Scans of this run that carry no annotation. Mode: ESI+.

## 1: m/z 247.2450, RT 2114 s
M/Z	RA
66.0350	7
83.0618	8
107.0612	19
124.0883	100
165.1161	11
202.0610	9
247.2442	3

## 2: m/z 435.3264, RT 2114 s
M/Z	RA
327.0539	15
389.3065	3
389.3235	21
435.3282	100

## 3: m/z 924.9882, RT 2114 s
M/Z	RA
198.2116	15
198.2290	5
355.0667	2
924.9988	100

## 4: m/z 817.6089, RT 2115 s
M/Z	RA
283.2593	100

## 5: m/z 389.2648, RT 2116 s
M/Z	RA
69.0692	2
73.0507	29
74.0521	16
89.0610	5
207.0413	15
249.9969	12
250.9644	32
251.9565	8
251.9666	12
267.0005	41
267.9840	12
267.9997	66
282.0560	34
356.0566	50
356.0724	100
372.0735	20
389.2643	20

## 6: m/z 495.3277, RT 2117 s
M/Z	RA
251.1314	15
279.1510	31
294.1754	16
294.2020	48
323.1711	100

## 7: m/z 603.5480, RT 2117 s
M/Z	RA
483.3710	100

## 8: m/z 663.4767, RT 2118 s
M/Z	RA
327.0766	7
327.0949	3
405.2777	3
439.1922	5
439.2090	9
495.2460	7
495.2648	20
551.2994	9
551.3239	18
607.3464	11
607.3721	10
607.3878	2
663.4680	100

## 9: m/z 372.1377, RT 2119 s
M/Z	RA
73.0468	30
74.0497	7
130.0565	9
185.8854	5
192.0045	8
222.9413	12
248.9748	12
250.9527	9
250.9661	18
251.9591	6
251.9776	21
266.0088	6
266.9979	29
267.0144	9
268.0038	100
282.0464	13
356.0613	9
356.0745	52

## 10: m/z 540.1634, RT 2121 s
M/Z	RA
88.0729	21
177.1204	18
256.2410	21
256.2599	74
268.0222	14
274.2709	15
282.0508	22
283.0573	22
283.2705	70
284.0507	22
284.2985	100
311.2919	93
311.3033	39

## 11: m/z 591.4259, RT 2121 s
M/Z	RA
429.2708	100
459.3916	9
471.2778	24
471.3001	7
501.2820	24
501.3106	9

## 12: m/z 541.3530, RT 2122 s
M/Z	RA
256.2534	12
256.2726	1
257.2552	3
283.2685	15
284.2760	2
284.2961	6
284.3051	3
311.3002	17
312.2830	5
312.3017	11
541.3566	100

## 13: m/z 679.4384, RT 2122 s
M/Z	RA
197.0742	18
423.1983	72
505.3457	100

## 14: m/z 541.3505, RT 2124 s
M/Z	RA
71.0894	1
256.2646	10
257.2636	5
283.2489	1
283.2738	6
284.2783	4
284.2964	5
285.3040	4
312.3001	20
541.3558	100

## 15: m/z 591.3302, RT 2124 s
M/Z	RA
429.2700	16
429.2865	23
471.2724	2
471.3006	5
501.2791	15
501.2997	9
591.3293	100

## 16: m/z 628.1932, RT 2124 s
M/Z	RA
73.0474	6
147.0651	3
207.0295	19
223.0641	26
225.0487	2
265.0197	8
266.9985	38
268.9794	4
281.0530	38
297.0927	4
324.9859	5
339.0293	3
341.0223	20
355.0670	100
371.0994	55
429.0842	16
445.1206	17
507.2922	3

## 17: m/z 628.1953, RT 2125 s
M/Z	RA
73.0478	6
147.0643	5
149.0454	7
207.0342	19
221.0897	3
223.0616	19
250.9807	7
265.0255	4
267.0000	37
281.0511	28
297.0726	3
297.0899	2
341.0154	23
353.9281	6
355.0690	100
371.1039	63
429.0885	12
445.1263	18

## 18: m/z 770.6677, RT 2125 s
M/Z	RA
464.3121	24
770.6620	100

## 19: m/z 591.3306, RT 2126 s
M/Z	RA
429.2806	100
439.3472	16
461.3376	6
471.2844	6
471.3059	6
501.2731	13
501.3070	13
591.3306	23

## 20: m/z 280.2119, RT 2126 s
M/Z	RA
57.0725	4
65.0414	9
77.0419	3
78.0440	11
121.0317	5
122.0338	8
122.9997	4
149.0233	89
150.0257	100
155.0819	3
171.0343	7
172.0315	3
172.0377	5
173.0401	5
174.0557	12
184.0371	8
201.0464	29
202.0470	72

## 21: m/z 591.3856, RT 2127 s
M/Z	RA
349.1558	3
429.2775	38
433.2968	12
433.3199	3
439.3247	1
461.3182	4
471.2760	6
471.2929	7
501.2879	6
501.3398	2
591.3830	100

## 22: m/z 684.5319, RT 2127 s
M/Z	RA
73.0552	5
147.0606	7
190.9958	4
207.0318	24
221.0829	22
266.9974	16
281.0521	10
283.2553	11
283.2690	6
324.9825	12
341.0148	97
355.0733	38
400.9763	11
400.9981	5
429.0857	100
475.0053	8
489.0609	8
684.5395	8

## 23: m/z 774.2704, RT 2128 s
M/Z	RA
147.0603	4
147.0697	12
207.0250	37
207.0372	5
221.0850	100
281.0464	22
295.0890	17
295.1019	37
296.1025	26
297.1045	17
369.1135	20
371.1212	32
774.2791	67

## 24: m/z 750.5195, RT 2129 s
M/Z	RA
448.2885	4
534.6744	4
578.3467	21
750.5188	100

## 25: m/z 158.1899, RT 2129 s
M/Z	RA
56.0561	28
57.9368	18
65.0423	8
70.0680	5
91.0562	24
115.0542	47
128.0675	14
141.0550	11
142.0588	17
142.0711	9
143.0723	100
154.0608	8
156.0853	35

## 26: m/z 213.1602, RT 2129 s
M/Z	RA
77.0388	5
130.0640	4
145.0817	9
167.0617	8
168.0695	12
169.0750	15
171.0853	8
179.0589	6
179.0695	4
183.0820	4
184.0846	4
193.0629	5
194.0709	11
195.0824	23
196.0856	100
197.0939	45
210.0919	6
211.0927	37

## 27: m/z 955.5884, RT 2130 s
M/Z	RA
657.4977	18
955.5768	57
955.6019	100

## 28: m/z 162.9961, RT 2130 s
M/Z	RA
57.0727	88
61.9295	61
73.0675	100
77.0419	34
92.0510	37
94.0693	76
132.0821	90

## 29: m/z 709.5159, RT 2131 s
M/Z	RA
383.1342	25
496.2668	43
664.4330	100

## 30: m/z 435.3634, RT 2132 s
M/Z	RA
389.3305	50
389.3542	100
389.3832	47

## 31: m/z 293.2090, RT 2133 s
M/Z	RA
91.0550	100
149.0208	16
173.0579	7
194.0741	7
201.0484	34

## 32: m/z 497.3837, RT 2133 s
M/Z	RA
57.0730	14
99.1189	3
497.3808	100

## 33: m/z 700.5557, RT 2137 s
M/Z	RA
133.0806	4
133.0882	2
537.5073	10
586.5040	10
683.5375	29
683.5707	5
700.5626	100

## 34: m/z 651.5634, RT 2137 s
M/Z	RA
70.0669	21
115.0926	37
309.3001	26
351.2925	19
351.3041	70
369.2984	19
369.3216	100
633.5515	50

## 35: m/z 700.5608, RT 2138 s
M/Z	RA
89.0590	7
133.0927	2
207.0269	3
221.0849	1
441.3223	10
537.4877	14
683.5081	21
683.5572	3
700.5699	100

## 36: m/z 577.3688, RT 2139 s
M/Z	RA
296.3134	2
321.1231	3
425.3268	10
447.2915	7
447.3116	4
577.3641	100

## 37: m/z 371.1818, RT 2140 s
M/Z	RA
71.0852	10
73.0476	42
101.0581	12
111.0456	8
129.0557	13
133.0131	14
178.9614	20
190.9978	4
206.9895	6
222.9450	9
248.9843	55
250.9687	48
266.9992	100
281.0325	7
281.0536	21
285.0151	5
355.0692	35
355.0850	6

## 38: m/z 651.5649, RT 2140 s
M/Z	RA
70.0692	14
115.0853	23
115.0971	15
305.2975	20
351.2940	32
351.3083	50
352.2768	21
369.3144	79
377.3213	60
395.3317	59
633.5615	28
651.5599	100

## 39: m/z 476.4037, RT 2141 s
M/Z	RA
93.0706	5
476.4027	100

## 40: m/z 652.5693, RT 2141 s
M/Z	RA
70.0698	2
115.0836	9
283.2596	13
334.2960	19
351.2940	12
352.3049	16
353.2793	5
370.3142	11
398.3582	6
634.5584	14
652.5700	100

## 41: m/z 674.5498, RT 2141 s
M/Z	RA
137.0620	10
199.1308	3
227.1239	13
674.5590	100

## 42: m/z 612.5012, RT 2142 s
M/Z	RA
73.0471	25
147.0703	16
221.0905	54
223.0925	44
266.9990	54
268.9886	49
269.0067	38
281.0576	47
326.9626	18
355.0657	99
355.0861	37
356.0771	75
357.0619	100
402.9865	20
417.0312	20
595.4605	44
595.4926	32
612.5031	20

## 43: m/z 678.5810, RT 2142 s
M/Z	RA
70.0702	2
115.0863	5
177.1061	1
291.2096	2
325.0421	3
332.3004	1
377.3306	3
378.2962	3
378.3278	5
395.3289	3
465.7943	2
660.5883	9
678.5837	100

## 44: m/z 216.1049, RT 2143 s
M/Z	RA
70.0696	25
71.0485	8
81.0360	14
82.0656	14
83.0489	7
84.0823	7
86.0983	17
110.0604	12
111.0455	4
126.0903	66
128.1111	16
145.0766	11
146.0821	17
154.0847	12
168.0996	16
174.1474	9
188.1302	14
198.1115	100

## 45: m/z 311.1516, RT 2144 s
M/Z	RA
57.0763	13
80.9525	7
82.9460	30
91.0551	16
149.1031	47
175.0051	22
209.1176	60
221.0801	37
221.1206	100

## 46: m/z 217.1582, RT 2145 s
M/Z	RA
55.0545	13
70.0633	30
71.0733	30
80.9495	97
144.0840	43
155.0671	22
159.0944	22
171.1140	93
199.1101	89
199.1210	100

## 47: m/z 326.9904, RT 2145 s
M/Z	RA
77.0408	22
80.9761	23
90.9784	8
98.9851	100
151.0558	10
152.0621	39
153.0634	3
153.0737	16
168.0633	40
171.0762	3
174.0023	5
174.9857	3
174.9997	11
215.0262	34
228.1002	3
242.0417	9
251.0423	10
251.0574	10

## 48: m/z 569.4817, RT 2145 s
M/Z	RA
285.3012	9
311.2899	9
312.3079	5
313.3312	5
552.4648	18
569.4815	100

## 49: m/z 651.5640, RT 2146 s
M/Z	RA
70.0668	22
115.0937	14
305.2898	9
351.2836	50
351.3053	100
369.2959	26
369.3319	41
377.3350	21
633.5573	20

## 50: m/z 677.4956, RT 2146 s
M/Z	RA
70.0692	22
115.0872	7
169.0399	17
359.3063	12
377.3034	19
377.3185	54
395.3258	29
659.5792	100
659.5952	33
677.4871	17

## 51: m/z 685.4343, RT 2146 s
M/Z	RA
147.0654	16
208.0387	14
221.0806	10
222.0878	7
266.9862	18
281.0511	15
341.0180	38
342.0167	72
355.0403	9
355.0648	13
356.0735	35
401.9761	10
401.9959	10
406.3211	7
429.0904	100
430.0807	59
430.1012	17
685.4426	24

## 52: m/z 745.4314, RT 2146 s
M/Z	RA
119.0854	38
369.1801	29
489.3520	17
700.3840	100

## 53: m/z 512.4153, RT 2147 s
M/Z	RA
256.2628	78
274.2701	17
283.2628	100
327.1969	9
495.4016	11

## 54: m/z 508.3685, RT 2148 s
M/Z	RA
57.0710	3
216.1168	5
508.3652	100

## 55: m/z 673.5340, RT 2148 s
M/Z	RA
559.4600	8
673.5388	100

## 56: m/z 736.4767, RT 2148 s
M/Z	RA
265.1438	9
406.2436	11
408.2528	16
422.2024	5
506.3066	12
578.3090	13
593.3362	6
594.3267	6
736.4804	100

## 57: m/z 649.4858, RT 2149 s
M/Z	RA
649.3179	5
649.4078	100
649.4536	77
649.5056	84
649.6147	9

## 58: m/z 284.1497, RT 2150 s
M/Z	RA
55.0566	18
73.0289	38
82.9506	7
89.0584	15
89.0621	63
149.0557	20
149.0669	30
239.1457	100

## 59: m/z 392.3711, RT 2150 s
M/Z	RA
71.0894	3
72.0930	3
121.0298	2
149.0225	100
150.0273	47
269.9953	7

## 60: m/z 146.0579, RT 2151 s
M/Z	RA
56.0506	5
57.9408	7
58.0664	14
59.9322	100
100.9567	49
104.9285	12
129.0546	21

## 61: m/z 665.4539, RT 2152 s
M/Z	RA
211.0589	65
493.3498	100

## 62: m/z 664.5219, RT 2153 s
M/Z	RA
115.0903	5
187.0687	3
215.0933	24
328.0920	7
384.1387	5
400.3376	10
496.2572	14
496.2799	10
532.4037	6
532.4297	6
551.3533	3
608.3713	11
608.4014	3
664.5195	100

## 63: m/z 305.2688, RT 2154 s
M/Z	RA
58.0679	26
91.0530	45
91.0624	24
212.2341	75
213.2445	100

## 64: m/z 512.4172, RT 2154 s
M/Z	RA
89.0583	47
89.0676	24
256.2565	100
256.2724	80
283.2498	42
283.2638	84

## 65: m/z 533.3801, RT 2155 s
M/Z	RA
533.2928	19
533.3152	5
533.3759	100
533.4146	44

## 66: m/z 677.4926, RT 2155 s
M/Z	RA
115.0781	21
395.3334	97
659.5736	100

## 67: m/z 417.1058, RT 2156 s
M/Z	RA
80.9510	17
178.9619	78
295.0891	69
367.0950	28
385.0940	100

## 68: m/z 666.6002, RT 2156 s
M/Z	RA
283.2634	29
309.2787	27
362.9132	2
666.5939	100

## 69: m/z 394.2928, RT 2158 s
M/Z	RA
57.0719	4
80.9482	4
122.0364	3
149.0201	56
150.0261	76
151.0280	100
152.0270	17
152.0385	15

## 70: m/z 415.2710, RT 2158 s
M/Z	RA
91.0586	13
119.0856	100
133.0685	4
270.0893	5
302.1580	17
303.1433	8
303.1544	6

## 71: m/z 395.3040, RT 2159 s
M/Z	RA
81.0722	2
102.1270	3
133.9914	5
149.0202	12
150.0240	3
151.0248	8
152.0311	5
164.9249	2
173.0217	2
174.0111	5
176.0626	3
188.0323	3
195.1275	8
196.1313	5
201.0463	4
313.1689	3
377.2405	4
395.3096	100

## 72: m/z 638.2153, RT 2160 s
M/Z	RA
174.0121	100
184.8858	69
592.4491	62

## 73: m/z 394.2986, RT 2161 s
M/Z	RA
89.0591	3
102.1300	3
149.0230	10
150.0289	23
151.0290	19
152.0314	4
174.0145	4
195.1107	1
195.1226	1
394.2952	100

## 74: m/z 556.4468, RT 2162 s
M/Z	RA
89.0577	5
133.0847	43
283.2595	100
311.2835	8
311.3004	34
556.4496	34

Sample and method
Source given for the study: vinegar
Mass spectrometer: Agilent 5977B,  TripleTOF5600
Sample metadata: material: commercial vinegar
Study: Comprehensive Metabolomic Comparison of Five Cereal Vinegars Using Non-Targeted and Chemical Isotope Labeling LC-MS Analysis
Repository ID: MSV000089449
